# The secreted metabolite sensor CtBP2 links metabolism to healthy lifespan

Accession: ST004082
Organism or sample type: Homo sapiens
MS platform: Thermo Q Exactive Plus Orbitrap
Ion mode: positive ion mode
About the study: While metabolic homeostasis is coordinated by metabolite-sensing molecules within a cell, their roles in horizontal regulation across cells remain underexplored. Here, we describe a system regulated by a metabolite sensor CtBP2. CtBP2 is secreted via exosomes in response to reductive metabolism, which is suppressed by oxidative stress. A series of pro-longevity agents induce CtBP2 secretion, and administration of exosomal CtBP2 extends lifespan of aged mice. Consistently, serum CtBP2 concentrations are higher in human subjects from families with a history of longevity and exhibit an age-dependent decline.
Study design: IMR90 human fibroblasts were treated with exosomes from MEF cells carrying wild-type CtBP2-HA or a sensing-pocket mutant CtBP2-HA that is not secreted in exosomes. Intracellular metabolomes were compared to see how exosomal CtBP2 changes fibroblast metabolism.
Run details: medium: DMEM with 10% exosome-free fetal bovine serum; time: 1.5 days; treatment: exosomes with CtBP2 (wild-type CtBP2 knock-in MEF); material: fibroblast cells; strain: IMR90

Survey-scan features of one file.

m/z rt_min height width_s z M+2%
65.060 4.03 2.8e5 10 1 -
88.952 4.03 2.4e5 2 - -
194.981 4.03 1.6e5 2 - -
84.960 4.04 5.3e5 2 - -
622.029 4.13 8.4e5 24 1 -
681.076 4.23 3.6e5 2 1 2
226.951 4.24 2.1e6 3 1 -
90.977 4.24 1.9e6 2 - -
362.926 4.24 6.2e5 3 1 -
430.913 4.24 5.4e5 2 - -
498.901 4.24 3.5e5 2 - -
566.888 4.24 2.7e5 2 1 2
644.010 4.25 4.2e5 4 1 2
659.985 4.29 4.1e5 4 - -
131.018 4.31 1.0e6 2 1 12
106.004 4.31 9.9e5 3 - -
88.990 4.31 6.2e5 3 - -
110.008 4.31 6.0e5 2 1 -
87.993 4.31 5.1e5 4 - -
116.985 4.31 3.3e5 2 - -
119.019 4.32 2.4e7 3 1 14
120.019 4.32 3.1e6 3 1 2
218.983 4.32 2.0e6 3 1 25
68.982 4.32 9.0e5 2 1 14
134.995 4.32 5.6e5 3 - -
133.999 4.32 5.4e5 2 1 -
219.984 4.32 4.5e5 3 1 14
128.019 4.32 4.3e5 3 1 13
142.035 4.32 2.8e5 3 1 -
133.034 4.33 8.2e6 2 1 14
137.029 4.33 6.8e6 2 1 18
232.999 4.33 2.9e6 2 1 24
120.019 4.33 2.6e6 4 1 2
247.014 4.33 1.3e6 2 1 25
153.042 4.33 1.2e6 3 - -
152.046 4.33 1.0e6 3 1 -
134.035 4.33 8.7e5 3 1 5
234.000 4.33 6.4e5 2 1 12
167.022 4.33 6.0e5 4 1 1
102.009 4.33 6.0e5 2 - -
166.025 4.33 5.1e5 3 1 3
65.060 4.33 4.7e5 3 1 -
131.019 4.33 4.0e5 3 - -
179.040 4.33 3.8e5 3 - -
152.048 4.33 2.8e5 3 - -
165.060 4.33 2.4e5 3 - -
193.055 4.33 2.3e5 4 1 18
151.009 4.34 2.3e6 3 1 16
622.029 4.34 1.1e6 59 1 -
149.029 4.34 8.9e5 4 1 14
133.999 4.34 3.1e5 3 - -
137.029 4.35 8.0e6 4 1 15
123.014 4.35 1.0e6 4 1 15
119.019 4.35 8.8e6 3 - -
105.003 4.35 2.7e6 2 - -
65.060 4.35 3.6e5 3 - -
119.019 4.36 5.8e6 2 - -
138.031 4.37 2.8e5 2 - -
659.985 4.39 5.0e5 18 1 -
158.963 4.50 2.2e5 2 1 55
151.045 4.60 5.1e5 2 1 14
165.024 4.60 2.2e5 2 1 12
151.009 4.60 2.1e5 2 1 11
139.027 4.60 1.8e5 2 - -
162.132 4.65 2.2e5 3 1 -
119.019 4.69 2.6e5 2 1 14
151.045 4.69 2.2e5 2 1 13
123.014 4.69 1.5e5 2 1 13
659.985 4.72 4.4e5 8 1 7
62.060 4.91 2.3e5 2 - -
683.081 4.91 2.0e5 2 1 2
265.111 5.04 2.7e5 2 - -
265.111 5.05 1.7e6 2 1 4
133.059 5.05 2.4e5 2 - -
298.187 5.07 2.0e5 3 1 -
204.134 5.08 1.6e5 2 1 4
213.098 5.13 1.9e5 2 1 -
659.985 5.20 2.7e5 12 1 7
246.181 5.24 3.2e5 3 1 1
218.150 5.25 1.7e5 2 1 -
84.081 5.29 2.4e5 2 1 -
147.113 5.30 3.3e7 2 1 -
104.107 5.30 1.1e7 2 1 -
148.116 5.30 2.1e6 2 1 -
130.086 5.30 2.0e6 2 1 -
293.218 5.30 8.6e5 2 1 -
65.060 5.30 3.9e5 2 1 -
147.113 5.33 3.7e6 2 - -
659.985 5.39 2.2e5 9 - -
175.117 5.46 2.3e5 4 - -
175.119 5.49 2.6e7 2 1 -
176.122 5.49 1.7e6 3 1 -
176.116 5.49 3.8e5 3 1 -
349.230 5.49 2.5e5 2 1 -
200.076 5.50 1.5e6 3 2 -
399.144 5.50 1.4e6 3 1 3
65.060 5.50 3.5e5 2 1 -
298.096 5.50 3.1e5 3 1 4
123.594 5.50 1.6e5 2 - -
189.159 5.52 1.6e5 2 1 -
659.984 5.57 2.6e5 6 1 7
130.602 5.61 2.1e5 4 - -
343.144 5.62 2.9e5 7 1 -
227.125 5.62 1.9e5 3 - -
269.135 5.63 3.3e5 2 - -
311.145 5.64 1.1e6 2 1 -
110.071 5.64 1.1e6 2 1 -
157.073 5.64 3.8e5 2 1 -
156.074 5.64 2.7e5 2 - -
156.073 5.64 2.4e5 2 - -
156.080 5.64 2.1e5 3 1 75
90.055 5.65 1.1e6 2 1 -
141.102 5.66 7.0e5 2 - -
143.118 5.66 6.0e5 2 - -
138.074 5.67 8.5e5 3 1 5
114.128 5.67 3.3e5 2 1 -
128.107 5.67 1.8e5 4 1 -
139.086 5.68 6.9e6 2 1 -
138.074 5.68 9.1e5 2 1 5
140.090 5.68 5.2e5 3 1 -
112.112 5.68 4.6e5 2 1 -
273.134 5.68 1.9e5 2 1 -
122.060 5.68 1.6e5 2 - -
141.102 5.69 2.5e6 3 1 -
143.118 5.69 2.4e6 2 1 -
65.060 5.69 3.4e5 5 1 -
145.133 5.69 2.0e5 3 1 -
130.122 5.69 1.9e5 3 1 -
144.605 5.70 2.0e5 2 - -
156.077 5.72 6.3e5 5 - -
123.055 5.73 2.9e5 2 1 -
262.139 5.73 2.3e5 3 1 -
123.055 5.74 6.4e5 3 1 -
659.984 5.75 1.5e5 10 1 8
156.077 5.86 1.5e5 8 - -
106.086 5.90 1.2e6 2 1 -
203.150 5.90 2.0e5 2 1 -
104.071 5.94 1.4e6 2 1 -
188.115 6.03 4.4e5 2 2 -
118.122 6.08 1.6e5 3 1 -
659.985 6.13 1.9e5 18 1 7
146.117 6.22 1.6e5 2 - -
198.602 6.28 1.9e5 2 2 -
243.183 6.34 4.5e5 2 2 -
164.128 6.34 2.3e5 2 1 -
122.081 6.35 2.7e5 2 - -
122.081 6.39 3.4e6 2 1 1
131.118 6.42 2.6e5 2 1 -
76.039 6.43 3.1e7 2 1 1
151.071 6.43 9.9e5 3 1 -
77.042 6.43 7.2e5 3 - -
76.039 6.44 2.7e7 3 1 1
76.039 6.45 2.2e7 2 1 -
622.028 6.45 1.2e6 7 1 2
77.042 6.46 3.5e5 2 - -
162.112 6.48 3.5e5 2 - -
162.112 6.54 2.8e6 3 1 1
646.626 6.57 1.7e5 5 - -
565.924 6.57 1.7e5 5 - -
646.483 6.57 1.5e5 5 1 -
754.228 6.58 1.6e5 5 1 -
170.081 6.61 1.6e5 2 - -
770.732 6.63 2.2e5 4 3 -
770.565 6.63 1.9e5 4 3 -
145.576 6.66 1.9e5 3 - -
325.160 6.67 2.0e6 2 1 2
325.160 6.69 3.8e6 2 1 1
163.107 6.69 2.6e5 3 1 -
163.585 6.69 2.3e5 3 2 -
272.621 6.71 2.5e5 2 2 -
272.621 6.73 5.7e5 2 2 -
309.165 6.73 1.5e5 3 1 -
168.065 6.74 1.6e5 2 1 24
193.068 6.76 1.5e6 3 2 -
385.128 6.76 4.7e5 3 1 4
132.076 6.82 2.8e7 2 1 -
263.146 6.82 1.0e6 3 1 -
133.073 6.82 3.1e5 2 1 -
133.080 6.83 1.3e6 2 1 -
823.594 6.83 1.6e5 3 - -
132.077 6.84 2.6e7 2 1 -
65.060 6.84 4.3e5 3 1 -
828.088 6.84 2.7e5 4 1 -
709.934 6.84 2.1e5 4 1 9
827.921 6.84 2.0e5 4 3 -
710.077 6.84 2.0e5 3 - -
828.422 6.84 1.9e5 4 - -
147.076 6.85 5.9e5 3 1 -
279.628 6.86 3.5e5 3 2 -
132.077 6.88 7.3e5 3 - -
557.817 6.90 2.6e5 3 1 -
557.566 6.90 2.1e5 3 2 -
204.123 6.95 5.0e6 2 1 1
173.092 6.95 2.5e5 3 1 -
90.055 6.96 2.9e7 2 1 1
158.154 6.96 7.2e5 3 1 -
90.055 6.96 3.6e7 2 1 -
91.058 6.96 1.3e6 3 1 -
622.028 6.97 1.1e6 9 1 2
179.102 6.97 6.8e5 3 1 -
